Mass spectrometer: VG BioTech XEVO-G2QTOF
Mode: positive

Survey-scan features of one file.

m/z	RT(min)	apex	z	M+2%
995.510	6.87	8.2e2	-	-
266.630	6.87	6.8e2	-	-
1237.657	6.88	1.6e3	1	-
304.122	6.88	1.3e3	-	-
759.867	6.88	1.1e3	-	-
453.260	6.88	6.6e2	-	-
758.379	6.88	1.1e3	-	-
752.391	6.88	1.1e3	-	-
506.231	6.88	9.5e2	-	-
407.295	6.88	1.2e3	-	-
171.079	6.88	7.6e2	-	-
995.532	6.88	6.7e2	-	-
533.348	6.88	6.6e2	-	-
426.310	6.88	1.9e3	-	-
516.228	6.88	8.2e2	1	-
995.497	6.88	8.3e2	1	-
285.178	6.88	7.9e2	-	-
990.549	6.88	6.6e2	-	-
1014.495	6.88	6.3e2	-	-
472.273	6.88	5.7e2	-	-
171.083	6.89	1.0e3	-	-
497.218	6.89	6.7e2	-	-
526.230	6.89	1.1e3	1	-
267.170	6.89	7.5e2	-	-
992.516	6.89	6.4e2	-	-
691.368	6.89	1.3e3	-	-
757.364	6.89	1.2e3	2	-
1019.596	6.89	8.7e2	-	-
1238.663	6.89	8.5e2	1	-
1002.467	6.89	8.2e2	-	-
992.490	6.89	5.8e2	-	-
516.238	6.89	7.4e2	1	-
1459.827	6.89	6.8e2	-	-
515.231	6.89	1.8e3	2	-
985.535	6.89	7.4e2	-	-
509.245	6.89	6.7e2	-	-
397.212	6.89	5.7e2	-	-
1018.592	6.90	1.8e3	-	-
506.240	6.90	1.2e3	-	-
1003.031	6.90	5.8e2	1	-
505.308	6.90	1.2e3	-	-
1018.570	6.90	9.3e2	-	-
247.147	6.90	8.7e2	-	-
181.124	6.90	7.1e2	-	-
741.390	6.90	6.6e2	1	-
305.126	6.90	6.1e2	-	-
991.554	6.90	5.8e2	-	-
1459.780	6.90	1.2e3	1	-
751.380	6.90	1.1e3	-	-
749.380	6.90	9.4e2	2	-
993.003	6.90	9.4e2	2	-
266.632	6.90	9.0e2	-	-
1245.131	6.90	6.3e2	2	-
266.162	6.90	1.5e3	-	-
173.096	6.90	1.4e3	-	-
996.522	6.90	8.3e2	-	-
515.735	6.90	1.1e3	-	-
1000.992	6.90	9.1e2	-	-
416.231	6.90	6.9e2	-	-
107.085	6.90	6.7e2	-	-
516.224	6.90	8.4e2	2	-
741.891	6.90	6.9e2	2	-
506.735	6.90	6.9e2	-	-
285.174	6.90	6.8e2	-	-
282.606	6.91	1.0e3	2	-
1000.488	6.91	9.2e2	-	-
526.220	6.91	7.0e2	-	-
514.231	6.91	6.5e2	2	-
990.563	6.91	6.3e2	-	-
1018.603	6.91	9.2e2	-	-
530.314	6.91	7.7e2	-	-
498.258	6.91	6.2e2	1	-
526.227	6.91	1.0e3	-	-
281.154	6.91	8.3e2	-	-
453.251	6.91	8.0e2	-	-
506.221	6.91	7.0e2	-	-
993.522	6.91	6.2e2	-	-
1002.009	6.92	1.7e3	-	-
284.605	6.92	1.2e3	1	-
516.230	6.92	9.0e2	-	-
263.144	6.92	5.6e2	-	-
1003.490	6.92	9.5e2	-	-
497.219	6.92	5.9e2	2	-
956.531	6.92	1.6e3	-	-
955.495	6.92	1.4e3	-	-
995.496	6.92	1.1e3	-	-
181.120	6.92	9.3e2	-	-
759.873	6.92	7.8e2	-	-
527.232	6.92	6.3e2	-	-
1001.489	6.92	1.5e3	-	-
515.732	6.92	9.8e2	-	-
506.744	6.92	8.3e2	-	-
304.120	6.93	1.1e3	-	-
266.631	6.93	8.7e2	-	-
505.301	6.93	1.2e3	1	-
274.621	6.93	7.4e2	-	-
758.878	6.93	6.3e2	-	-
530.305	6.93	5.6e2	-	-
181.122	6.93	1.2e3	-	-
1002.473	6.93	6.2e2	-	-
